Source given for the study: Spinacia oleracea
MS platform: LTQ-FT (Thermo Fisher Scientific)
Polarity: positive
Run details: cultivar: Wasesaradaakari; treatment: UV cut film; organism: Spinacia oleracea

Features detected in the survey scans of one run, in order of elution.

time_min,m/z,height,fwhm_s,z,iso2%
54.88,947.514,1.0e4,28,1,-
54.91,1265.195,1.8e4,22,1,-
54.91,614.274,1.3e4,21,-,-
54.91,1010.645,1.2e4,28,-,-
54.91,350.117,9.1e3,22,-,-
54.94,931.542,2.4e4,22,1,14
54.94,691.068,1.5e4,12,-,-
54.94,614.284,1.4e4,18,-,-
54.94,1265.697,1.3e4,24,-,-
54.94,552.854,1.3e4,6,-,-
54.94,789.788,1.3e4,16,-,-
54.94,1258.670,1.1e4,26,1,-
54.94,502.594,1.0e4,11,-,-
54.94,394.898,8.6e3,8,-,-
54.94,425.273,8.6e3,11,-,-
54.97,691.055,1.4e4,21,-,-
54.97,552.847,1.1e4,23,-,-
54.97,789.774,1.0e4,27,-,-
55.03,1105.647,2.4e4,11,-,-
55.03,1080.221,2.2e4,5,3,-
55.03,502.579,2.2e4,10,-,-
55.03,921.380,2.1e4,10,-,-
55.03,425.260,2.0e4,10,-,-
55.03,394.885,1.9e4,10,-,-
55.03,460.698,1.8e4,10,-,-
55.03,539.597,1.3e4,10,-,-
55.03,381.036,1.3e4,5,-,-
55.03,394.892,1.2e4,20,-,-
55.03,359.733,1.2e4,10,-,-
55.03,460.706,1.0e4,18,-,-
55.03,843.459,1.0e4,8,-,-
55.03,235.178,9.0e3,10,-,-
55.03,378.030,8.6e3,7,-,-
55.03,325.201,8.2e3,5,-,-
55.06,534.938,1.5e4,10,3,-
55.06,541.610,1.4e4,12,-,-
55.06,625.277,1.4e4,8,-,-
55.06,1115.559,1.3e4,9,-,-
55.06,269.802,1.2e4,10,-,-
55.06,615.405,1.2e4,10,-,-
55.06,215.841,1.1e4,10,-,-
55.06,179.869,9.5e3,8,-,-
55.06,215.839,9.3e3,8,-,-
55.06,269.797,8.0e3,12,-,-
55.08,552.826,2.7e4,8,-,-
55.08,789.742,2.5e4,6,-,-
55.08,1382.011,2.1e4,10,-,-
55.08,394.878,1.8e4,8,-,-
55.08,1450.813,1.8e4,13,1,50
55.08,460.690,1.7e4,8,-,-
55.08,626.346,1.7e4,20,-,-
55.08,425.253,1.6e4,8,-,-
55.08,359.738,1.5e4,9,-,-
55.08,269.799,1.3e4,10,-,-
55.08,269.804,1.3e4,8,-,-
55.08,552.804,1.2e4,6,-,-
55.08,368.554,1.2e4,11,-,-
55.08,539.590,1.2e4,6,-,-
55.08,539.584,1.1e4,11,-,-
55.08,215.843,1.1e4,8,-,-
55.08,368.558,1.1e4,8,-,-
55.08,539.607,1.1e4,11,-,-
55.08,1253.535,1.0e4,12,1,-
55.08,460.675,1.0e4,9,-,-
55.08,553.263,9.3e3,13,-,-
55.08,460.684,9.0e3,11,-,-
55.08,179.868,8.8e3,8,-,-
55.08,359.726,8.4e3,10,-,-
55.11,958.395,9.0e3,15,1,-
55.14,267.951,1.6e4,16,-,-
55.16,265.954,1.7e4,12,-,-
55.28,808.410,1.6e4,19,1,-
55.28,691.060,1.3e4,7,-,-
55.28,818.417,1.2e4,14,-,-
55.28,680.350,1.2e4,17,1,-
55.28,789.777,1.1e4,15,-,-
55.28,394.897,8.5e3,11,-,-
55.28,502.595,8.1e3,9,-,-
55.34,614.276,1.3e4,15,-,-
55.34,691.056,1.3e4,37,-,-
55.34,552.849,1.2e4,15,-,-
55.43,789.800,1.1e4,15,-,-
55.43,394.908,9.8e3,13,-,-
55.43,502.607,8.5e3,11,-,-
55.66,821.410,1.9e4,41,2,-
55.66,808.410,9.8e3,8,-,-
55.66,921.402,8.4e3,15,-,-
55.66,397.213,8.4e3,9,-,-
55.66,802.407,8.0e3,19,-,-
55.82,691.067,1.4e4,25,-,-
55.82,614.284,1.3e4,21,-,-
55.82,552.856,1.1e4,9,-,-
55.82,789.787,1.1e4,25,-,-
55.82,801.905,9.1e3,25,1,-
55.82,1382.082,8.8e3,11,-,-
55.82,394.901,8.6e3,23,-,-
55.82,921.415,8.4e3,15,-,-
55.82,265.954,8.3e3,23,-,-
55.82,425.278,8.0e3,9,-,-
55.82,1105.680,8.0e3,17,-,-
56.25,309.998,1.3e4,20,-,-
56.42,309.998,1.8e4,31,1,-
56.42,691.048,1.1e4,16,-,-
56.42,818.410,1.1e4,12,1,-
56.42,789.764,9.3e3,12,-,-
56.42,552.843,8.4e3,8,-,-
56.42,552.848,8.4e3,10,-,-
56.42,397.213,8.4e3,8,1,-
56.42,1105.657,8.2e3,13,-,-
56.77,691.045,1.1e4,8,-,-
56.77,614.265,1.1e4,17,-,-
56.77,552.841,9.2e3,12,-,-
